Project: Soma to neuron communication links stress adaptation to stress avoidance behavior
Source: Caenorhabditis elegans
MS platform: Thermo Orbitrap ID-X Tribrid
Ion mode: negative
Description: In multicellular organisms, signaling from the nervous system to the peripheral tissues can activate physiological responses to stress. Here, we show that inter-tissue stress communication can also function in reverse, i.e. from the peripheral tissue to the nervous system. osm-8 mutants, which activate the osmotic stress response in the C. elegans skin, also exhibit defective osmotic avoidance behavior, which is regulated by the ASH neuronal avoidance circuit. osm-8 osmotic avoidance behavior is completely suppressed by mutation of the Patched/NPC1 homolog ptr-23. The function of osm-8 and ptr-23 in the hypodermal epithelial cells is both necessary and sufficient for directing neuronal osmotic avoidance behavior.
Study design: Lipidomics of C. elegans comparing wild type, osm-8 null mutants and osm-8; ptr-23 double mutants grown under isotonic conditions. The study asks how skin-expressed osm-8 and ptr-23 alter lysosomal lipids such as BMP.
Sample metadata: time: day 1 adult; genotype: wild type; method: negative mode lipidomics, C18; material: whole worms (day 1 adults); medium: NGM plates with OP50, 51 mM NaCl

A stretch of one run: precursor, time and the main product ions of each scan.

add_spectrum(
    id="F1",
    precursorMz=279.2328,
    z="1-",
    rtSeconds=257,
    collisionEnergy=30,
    mz_values=np.array([279.1530,279.2329,279.2976,279.3133]),
    intensity_values=np.array([0.007,1.000,0.005,0.007])
)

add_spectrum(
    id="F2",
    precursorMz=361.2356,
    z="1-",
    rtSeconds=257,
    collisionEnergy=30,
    mz_values=np.array([59.0138,82.0310,87.0090,254.0178,276.1371,279.1929,279.2328,361.2362]),
    intensity_values=np.array([0.181,0.020,0.026,0.021,0.035,0.039,1.000,0.093])
)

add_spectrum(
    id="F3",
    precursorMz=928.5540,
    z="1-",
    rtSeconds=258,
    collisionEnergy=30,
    mz_values=np.array([109.9518,148.1207,152.9965,161.1931,168.0434,216.1340,224.0686,279.2333,281.2489,282.2560,290.9832,404.4402,472.5081]),
    intensity_values=np.array([0.081,0.088,0.184,0.078,0.089,0.071,0.111,0.135,1.000,0.098,0.072,0.074,0.080])
)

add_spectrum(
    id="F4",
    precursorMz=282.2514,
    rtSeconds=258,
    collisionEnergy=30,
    mz_values=np.array([69.6870,104.6521,112.0132,159.5090,211.2630,282.2516]),
    intensity_values=np.array([0.051,0.046,0.048,0.053,0.050,1.000])
)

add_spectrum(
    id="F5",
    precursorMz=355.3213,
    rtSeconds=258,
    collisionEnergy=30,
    mz_values=np.array([56.9472,59.0139,61.9879,66.9205,87.0085,111.8624,225.1496]),
    intensity_values=np.array([0.420,1.000,0.393,0.400,0.548,0.444,0.374])
)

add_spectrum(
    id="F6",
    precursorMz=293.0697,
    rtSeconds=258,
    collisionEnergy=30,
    mz_values=np.array([59.0139,61.0192,193.1604,293.0711]),
    intensity_values=np.array([0.157,0.150,0.362,1.000])
)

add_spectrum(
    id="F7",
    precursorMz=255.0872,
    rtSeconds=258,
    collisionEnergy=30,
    mz_values=np.array([255.1629,255.2010,255.2328,255.2867,255.3038]),
    intensity_values=np.array([0.005,0.036,1.000,0.005,0.008])
)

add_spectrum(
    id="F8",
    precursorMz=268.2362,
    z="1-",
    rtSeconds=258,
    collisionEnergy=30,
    mz_values=np.array([177.2394,268.2365]),
    intensity_values=np.array([0.024,1.000])
)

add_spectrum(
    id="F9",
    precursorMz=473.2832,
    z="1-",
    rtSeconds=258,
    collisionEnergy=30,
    mz_values=np.array([59.0138,226.9649,249.8476,392.6983,473.2827]),
    intensity_values=np.array([0.260,0.059,0.063,0.058,1.000])
)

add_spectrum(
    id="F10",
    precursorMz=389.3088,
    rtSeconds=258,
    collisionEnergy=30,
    mz_values=np.array([59.0138]),
    intensity_values=np.array([1.000])
)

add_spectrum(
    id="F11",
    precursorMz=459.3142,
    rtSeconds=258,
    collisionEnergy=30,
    mz_values=np.array([59.0139,60.9930,87.0090,121.0927,121.9919,250.1166,279.2333]),
    intensity_values=np.array([0.967,0.266,0.406,0.275,0.279,0.259,1.000])
)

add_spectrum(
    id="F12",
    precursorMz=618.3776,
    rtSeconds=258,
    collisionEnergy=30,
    mz_values=np.array([100.9198,155.0715,255.2344,283.2651]),
    intensity_values=np.array([0.475,1.000,0.880,0.828])
)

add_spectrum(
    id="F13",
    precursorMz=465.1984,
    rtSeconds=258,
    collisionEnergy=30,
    mz_values=np.array([56.7215,58.6370,59.0139,96.3354,158.7729,293.0704,301.3838]),
    intensity_values=np.array([0.066,0.052,0.255,0.062,0.070,1.000,0.058])
)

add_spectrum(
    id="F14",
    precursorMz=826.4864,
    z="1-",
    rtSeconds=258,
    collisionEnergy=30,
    mz_values=np.array([152.9957,196.0388,281.2481,283.2634,826.4953]),
    intensity_values=np.array([0.230,0.354,1.000,0.329,0.712])
)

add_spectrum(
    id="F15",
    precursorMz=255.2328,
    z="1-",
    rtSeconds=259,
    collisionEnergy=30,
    mz_values=np.array([255.1618,255.2013,255.2329,255.2871,255.3035]),
    intensity_values=np.array([0.008,0.038,1.000,0.007,0.007])
)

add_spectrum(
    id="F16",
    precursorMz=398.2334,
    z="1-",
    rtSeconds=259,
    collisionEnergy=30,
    mz_values=np.array([72.9442,225.7397,308.2174,398.2347]),
    intensity_values=np.array([0.112,0.115,0.107,1.000])
)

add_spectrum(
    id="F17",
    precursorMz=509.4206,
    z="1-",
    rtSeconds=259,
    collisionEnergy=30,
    mz_values=np.array([59.0139,61.9882,154.9590,347.4254,392.1906,425.0767,448.9766,493.1447,509.4216]),
    intensity_values=np.array([0.078,0.091,0.064,0.064,0.062,0.065,0.055,0.105,1.000])
)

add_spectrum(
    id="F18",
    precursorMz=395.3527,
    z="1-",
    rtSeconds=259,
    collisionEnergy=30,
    mz_values=np.array([86.1111,113.3432,150.2957,190.8099,395.3578]),
    intensity_values=np.array([0.112,0.099,0.098,0.100,1.000])
)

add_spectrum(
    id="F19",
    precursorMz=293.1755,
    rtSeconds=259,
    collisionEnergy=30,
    mz_values=np.array([66.0483,66.9747,147.0285,158.1550,193.1596,233.1062,249.1859,293.1783]),
    intensity_values=np.array([0.562,0.552,0.524,0.538,0.763,0.639,1.000,0.983])
)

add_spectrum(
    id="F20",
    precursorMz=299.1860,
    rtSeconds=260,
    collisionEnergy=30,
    mz_values=np.array([59.0139,87.0087,132.0073,136.0391,217.0034,299.1884]),
    intensity_values=np.array([0.882,0.559,0.275,0.275,0.674,1.000])
)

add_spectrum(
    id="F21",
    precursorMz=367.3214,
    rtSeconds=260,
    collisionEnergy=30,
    mz_values=np.array([53.0287,55.0037,176.8353,349.2773]),
    intensity_values=np.array([0.951,0.912,1.000,0.883])
)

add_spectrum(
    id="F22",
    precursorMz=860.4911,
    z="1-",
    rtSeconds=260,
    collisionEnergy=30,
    mz_values=np.array([277.1804,283.2640,301.2184,380.3778,613.4705]),
    intensity_values=np.array([0.232,1.000,0.229,0.217,0.245])
)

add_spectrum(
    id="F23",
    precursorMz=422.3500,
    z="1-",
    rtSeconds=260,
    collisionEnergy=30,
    mz_values=np.array([59.0138]),
    intensity_values=np.array([1.000])
)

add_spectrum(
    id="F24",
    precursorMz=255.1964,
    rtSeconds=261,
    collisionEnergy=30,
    mz_values=np.array([255.1613,255.2013,255.2328,255.2868,255.3036]),
    intensity_values=np.array([0.009,0.036,1.000,0.005,0.007])
)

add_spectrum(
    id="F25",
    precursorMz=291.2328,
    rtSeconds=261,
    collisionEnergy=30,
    mz_values=np.array([53.0051,59.0142,61.9884,67.0777,225.0520,254.7763,261.1646]),
    intensity_values=np.array([0.940,1.000,0.842,0.942,0.927,0.893,0.933])
)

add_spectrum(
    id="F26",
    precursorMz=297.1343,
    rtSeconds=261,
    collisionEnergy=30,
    mz_values=np.array([261.7466]),
    intensity_values=np.array([1.000])
)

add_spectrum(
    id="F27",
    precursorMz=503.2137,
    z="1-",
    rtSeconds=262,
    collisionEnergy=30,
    mz_values=np.array([55.9132,59.0137,60.9944,61.0353,76.1010,87.0089,474.6678,487.1875,503.2144]),
    intensity_values=np.array([0.052,0.037,0.021,0.018,0.020,0.018,0.021,0.023,1.000])
)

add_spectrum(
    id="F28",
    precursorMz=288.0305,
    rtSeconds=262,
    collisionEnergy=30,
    mz_values=np.array([59.0138,185.9622,203.9734,227.9726,228.9816]),
    intensity_values=np.array([1.000,0.054,0.111,0.156,0.045])
)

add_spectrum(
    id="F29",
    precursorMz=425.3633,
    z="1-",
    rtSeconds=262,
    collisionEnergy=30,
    mz_values=np.array([59.0138,64.0641,87.8867,121.0285,198.7667,262.9821,425.3691]),
    intensity_values=np.array([0.389,0.198,0.207,0.174,0.164,0.194,1.000])
)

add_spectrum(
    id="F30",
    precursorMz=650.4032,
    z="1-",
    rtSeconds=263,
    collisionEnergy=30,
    mz_values=np.array([78.9526,109.0664,153.0562,171.0662,187.0982,279.8692,464.3167,486.9892,565.2169,618.3900,650.4073]),
    intensity_values=np.array([0.210,1.000,0.743,0.293,0.223,0.187,0.651,0.182,0.210,0.331,0.521])
)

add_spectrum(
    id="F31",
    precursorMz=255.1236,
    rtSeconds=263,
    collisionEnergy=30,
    mz_values=np.array([255.1617,255.2025,255.2328,255.2867,255.3028]),
    intensity_values=np.array([0.006,0.032,1.000,0.006,0.006])
)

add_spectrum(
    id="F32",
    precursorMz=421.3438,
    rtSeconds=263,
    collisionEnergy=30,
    mz_values=np.array([59.0138,97.0660,111.0464]),
    intensity_values=np.array([1.000,0.047,0.039])
)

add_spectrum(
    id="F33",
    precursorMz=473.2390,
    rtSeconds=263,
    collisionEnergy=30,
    mz_values=np.array([59.0139,60.0600,88.0331]),
    intensity_values=np.array([1.000,0.246,0.247])
)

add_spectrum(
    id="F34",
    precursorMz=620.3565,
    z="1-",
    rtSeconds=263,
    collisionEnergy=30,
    mz_values=np.array([83.0287,111.9169,157.0498,177.8072,255.2340,283.2649,339.8871,558.4699]),
    intensity_values=np.array([0.557,0.510,1.000,0.512,0.906,0.716,0.476,0.522])
)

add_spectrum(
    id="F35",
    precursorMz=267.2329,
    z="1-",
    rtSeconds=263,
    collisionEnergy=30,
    mz_values=np.array([267.1579,267.2328,267.2925,267.3080]),
    intensity_values=np.array([0.008,1.000,0.007,0.008])
)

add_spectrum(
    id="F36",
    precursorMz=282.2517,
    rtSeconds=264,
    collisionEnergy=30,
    mz_values=np.array([63.5949,63.9475,120.6961,125.4288,135.5961,163.9361,167.6700,282.2517]),
    intensity_values=np.array([0.056,0.060,0.054,0.054,0.053,0.061,0.056,1.000])
)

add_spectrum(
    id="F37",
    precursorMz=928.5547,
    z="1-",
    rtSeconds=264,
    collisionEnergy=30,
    mz_values=np.array([141.0187,152.9959,157.9545,281.2484]),
    intensity_values=np.array([0.121,0.184,0.106,1.000])
)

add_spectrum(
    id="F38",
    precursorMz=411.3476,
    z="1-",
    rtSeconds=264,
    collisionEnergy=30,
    mz_values=np.array([84.1347,90.7307,133.2056,230.6843,411.3506]),
    intensity_values=np.array([0.088,0.099,0.093,0.090,1.000])
)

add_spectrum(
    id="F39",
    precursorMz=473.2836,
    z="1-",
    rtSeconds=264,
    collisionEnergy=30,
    mz_values=np.array([59.0139,63.8912,74.9187,87.0087,473.2833]),
    intensity_values=np.array([0.182,0.041,0.047,0.050,1.000])
)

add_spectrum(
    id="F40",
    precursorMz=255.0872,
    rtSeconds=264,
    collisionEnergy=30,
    mz_values=np.array([255.1617,255.2015,255.2328,255.2866,255.3038]),
    intensity_values=np.array([0.008,0.035,1.000,0.005,0.007])
)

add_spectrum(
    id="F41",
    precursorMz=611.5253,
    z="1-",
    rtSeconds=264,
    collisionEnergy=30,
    mz_values=np.array([65.8370,70.2113,106.4858,107.6991,255.2329]),
    intensity_values=np.array([0.146,0.157,0.151,0.147,1.000])
)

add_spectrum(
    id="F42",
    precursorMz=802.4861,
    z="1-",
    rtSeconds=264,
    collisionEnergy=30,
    mz_values=np.array([131.0966,162.4313,182.0552,802.4866]),
    intensity_values=np.array([0.889,0.831,0.831,1.000])
)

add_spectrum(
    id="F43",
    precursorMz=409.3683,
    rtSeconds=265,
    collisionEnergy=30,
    mz_values=np.array([51.2386,59.1078,59.6058,63.8230,71.5199,91.3213,305.7451,317.5499,327.8503]),
    intensity_values=np.array([0.872,0.918,0.918,1.000,0.887,0.930,0.882,0.900,0.987])
)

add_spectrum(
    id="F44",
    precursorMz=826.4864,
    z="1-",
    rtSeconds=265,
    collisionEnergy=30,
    mz_values=np.array([115.1114,281.2491,301.2192,414.6595,464.3145,826.4932]),
    intensity_values=np.array([0.213,1.000,0.348,0.221,0.351,0.828])
)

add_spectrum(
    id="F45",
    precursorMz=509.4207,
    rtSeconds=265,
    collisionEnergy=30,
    mz_values=np.array([61.9885,87.0088,138.5475,509.4213]),
    intensity_values=np.array([0.119,0.068,0.065,1.000])
)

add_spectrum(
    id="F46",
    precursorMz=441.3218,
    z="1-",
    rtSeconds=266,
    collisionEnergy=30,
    mz_values=np.array([54.9005,59.0138,116.1114,119.9963,291.0353]),
    intensity_values=np.array([0.114,1.000,0.116,0.105,0.113])
)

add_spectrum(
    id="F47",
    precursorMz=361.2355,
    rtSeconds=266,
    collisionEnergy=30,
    mz_values=np.array([59.0139,68.9304,87.0087,132.8379,279.2346]),
    intensity_values=np.array([1.000,0.264,0.327,0.252,0.411])
)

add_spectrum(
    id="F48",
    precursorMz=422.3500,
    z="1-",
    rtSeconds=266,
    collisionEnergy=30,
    mz_values=np.array([59.0139,61.9883]),
    intensity_values=np.array([1.000,0.079])
)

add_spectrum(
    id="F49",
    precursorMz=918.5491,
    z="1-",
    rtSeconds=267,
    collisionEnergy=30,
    mz_values=np.array([152.9961,168.0436,224.0703,257.2278,269.2498,301.2170,302.2209,303.2332,304.2371,315.1972,317.2124,331.2281,612.7761,672.5955]),
    intensity_values=np.array([0.175,0.243,0.114,0.213,0.069,0.871,0.138,1.000,0.105,0.111,0.545,0.096,0.063,0.088])
)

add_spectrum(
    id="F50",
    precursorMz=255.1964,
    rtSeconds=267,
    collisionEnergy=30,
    mz_values=np.array([255.1626,255.2017,255.2328,255.2866,255.3033]),
    intensity_values=np.array([0.006,0.035,1.000,0.005,0.007])
)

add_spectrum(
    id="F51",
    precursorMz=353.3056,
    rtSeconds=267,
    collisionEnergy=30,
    mz_values=np.array([100.0473,105.8746,267.1980]),
    intensity_values=np.array([1.000,0.978,0.894])
)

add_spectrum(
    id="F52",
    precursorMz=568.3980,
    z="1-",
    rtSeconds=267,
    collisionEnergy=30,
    mz_values=np.array([61.9880,279.1619,353.0354,494.3620]),
    intensity_values=np.array([0.174,0.169,0.183,1.000])
)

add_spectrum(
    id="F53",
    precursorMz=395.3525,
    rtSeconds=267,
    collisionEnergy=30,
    mz_values=np.array([71.4471,79.3424,89.9007,106.5571,109.3752,157.4632,173.3776,191.2782,191.9769,395.3571]),
    intensity_values=np.array([0.121,0.127,0.117,0.138,0.129,0.123,0.125,0.125,0.132,1.000])
)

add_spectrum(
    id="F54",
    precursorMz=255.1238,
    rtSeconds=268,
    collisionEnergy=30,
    mz_values=np.array([255.1615,255.2014,255.2327,255.2868,255.3027]),
    intensity_values=np.array([0.008,0.036,1.000,0.006,0.007])
)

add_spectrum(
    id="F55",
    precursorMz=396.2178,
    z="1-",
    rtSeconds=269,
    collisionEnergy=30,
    mz_values=np.array([59.0139,118.9011,211.8029,367.9182]),
    intensity_values=np.array([0.887,0.995,0.913,1.000])
)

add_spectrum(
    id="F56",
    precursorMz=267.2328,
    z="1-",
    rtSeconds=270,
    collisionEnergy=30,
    mz_values=np.array([267.1578,267.1723,267.2328,267.2929,267.3080]),
    intensity_values=np.array([0.007,0.005,1.000,0.006,0.007])
)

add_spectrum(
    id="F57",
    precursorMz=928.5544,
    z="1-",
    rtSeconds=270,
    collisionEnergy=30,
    mz_values=np.array([152.9969,240.2052,281.2490,285.1407,464.3152,506.3197,716.7772]),
    intensity_values=np.array([0.195,0.148,1.000,0.132,0.890,0.133,0.137])
)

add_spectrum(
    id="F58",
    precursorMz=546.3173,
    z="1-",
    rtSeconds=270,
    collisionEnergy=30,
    mz_values=np.array([78.9594,140.0121,196.0381,267.2711,403.2605,464.2522,464.3145,465.3183]),
    intensity_values=np.array([0.020,0.048,0.123,0.026,0.022,0.021,1.000,0.079])
)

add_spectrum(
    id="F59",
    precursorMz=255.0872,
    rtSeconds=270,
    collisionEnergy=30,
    mz_values=np.array([255.1628,255.2007,255.2328,255.3038]),
    intensity_values=np.array([0.006,0.040,1.000,0.008])
)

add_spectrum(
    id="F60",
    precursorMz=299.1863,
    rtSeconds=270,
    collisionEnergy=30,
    mz_values=np.array([59.0137,87.0086,97.0665,179.8132,217.0020,271.9976,299.1883]),
    intensity_values=np.array([0.451,0.551,0.320,0.253,0.356,0.259,1.000])
)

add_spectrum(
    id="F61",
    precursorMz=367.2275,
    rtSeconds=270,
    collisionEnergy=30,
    mz_values=np.array([128.5968,367.2278]),
    intensity_values=np.array([0.054,1.000])
)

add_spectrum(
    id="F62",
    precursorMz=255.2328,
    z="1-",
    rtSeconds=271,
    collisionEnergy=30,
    mz_values=np.array([255.1617,255.2006,255.2328,255.3036]),
    intensity_values=np.array([0.006,0.039,1.000,0.008])
)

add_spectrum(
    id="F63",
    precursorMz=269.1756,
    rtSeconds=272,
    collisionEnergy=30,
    mz_values=np.array([54.9258,269.1752]),
    intensity_values=np.array([0.457,1.000])
)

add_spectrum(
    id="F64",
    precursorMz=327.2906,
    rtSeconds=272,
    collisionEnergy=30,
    mz_values=np.array([53.0651,59.0137,267.2334,311.8307,327.2946]),
    intensity_values=np.array([0.098,0.237,0.168,0.097,1.000])
)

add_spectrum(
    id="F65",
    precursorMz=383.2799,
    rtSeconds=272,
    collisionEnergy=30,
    mz_values=np.array([59.0138,103.8865,174.8560,175.9993,383.2832]),
    intensity_values=np.array([0.691,0.532,0.587,0.609,1.000])
)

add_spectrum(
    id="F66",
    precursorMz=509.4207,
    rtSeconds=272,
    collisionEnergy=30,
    mz_values=np.array([77.9988,374.2107,386.1506,493.1348,509.4190]),
    intensity_values=np.array([0.108,0.104,0.106,0.112,1.000])
)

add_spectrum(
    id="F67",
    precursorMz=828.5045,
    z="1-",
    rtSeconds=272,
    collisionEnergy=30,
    mz_values=np.array([110.9899,196.0380,281.2498,283.2649,464.3139,782.7831,828.5109]),
    intensity_values=np.array([0.238,0.348,0.405,0.945,0.315,0.248,1.000])
)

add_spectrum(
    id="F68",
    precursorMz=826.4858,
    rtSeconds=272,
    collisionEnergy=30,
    mz_values=np.array([131.9522,196.0376,217.0442,217.0715,281.2505,283.2662,301.2199,446.9570,583.8141,589.3384,642.7654,676.7264,826.4979]),
    intensity_values=np.array([0.309,0.314,0.297,0.327,1.000,0.396,0.350,0.344,0.323,0.316,0.343,0.332,0.643])
)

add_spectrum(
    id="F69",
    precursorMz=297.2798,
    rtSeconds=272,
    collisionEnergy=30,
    mz_values=np.array([237.0128,297.2815]),
    intensity_values=np.array([0.148,1.000])
)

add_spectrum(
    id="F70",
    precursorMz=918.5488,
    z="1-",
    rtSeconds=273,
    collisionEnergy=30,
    mz_values=np.array([152.9958,168.0435,171.1021,224.0687,240.7785,257.2290,271.2062,301.2165,303.2326,315.1968,317.2131,844.5182]),
    intensity_values=np.array([0.175,0.219,0.098,0.138,0.077,0.166,0.091,0.658,1.000,0.259,0.342,0.084])
)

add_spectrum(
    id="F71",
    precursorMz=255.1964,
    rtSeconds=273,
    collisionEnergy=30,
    mz_values=np.array([255.1625,255.2005,255.2328,255.2865,255.3037]),
    intensity_values=np.array([0.006,0.040,1.000,0.006,0.007])
)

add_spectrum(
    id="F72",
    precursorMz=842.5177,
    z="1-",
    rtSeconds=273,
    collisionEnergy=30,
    mz_values=np.array([152.9964,158.1677,227.1994,231.1743,267.2337,283.2656,301.2181,367.1674,420.7129,633.2880,683.8182,842.5114]),
    intensity_values=np.array([0.476,0.371,0.388,0.390,1.000,0.701,0.412,0.386,0.381,0.358,0.408,0.578])
)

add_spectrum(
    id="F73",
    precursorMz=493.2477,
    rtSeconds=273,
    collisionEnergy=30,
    mz_values=np.array([53.9400,59.0139,78.9423,113.0597,113.8740,129.8399,219.0525,297.2795,312.1816,426.7990,484.6589]),
    intensity_values=np.array([0.177,0.384,0.187,0.167,0.182,0.185,0.546,1.000,0.185,0.185,0.187])
)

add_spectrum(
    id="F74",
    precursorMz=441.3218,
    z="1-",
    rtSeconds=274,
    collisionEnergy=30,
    mz_values=np.array([59.0139,75.0149,129.0151,143.0741]),
    intensity_values=np.array([1.000,0.118,0.132,0.136])
)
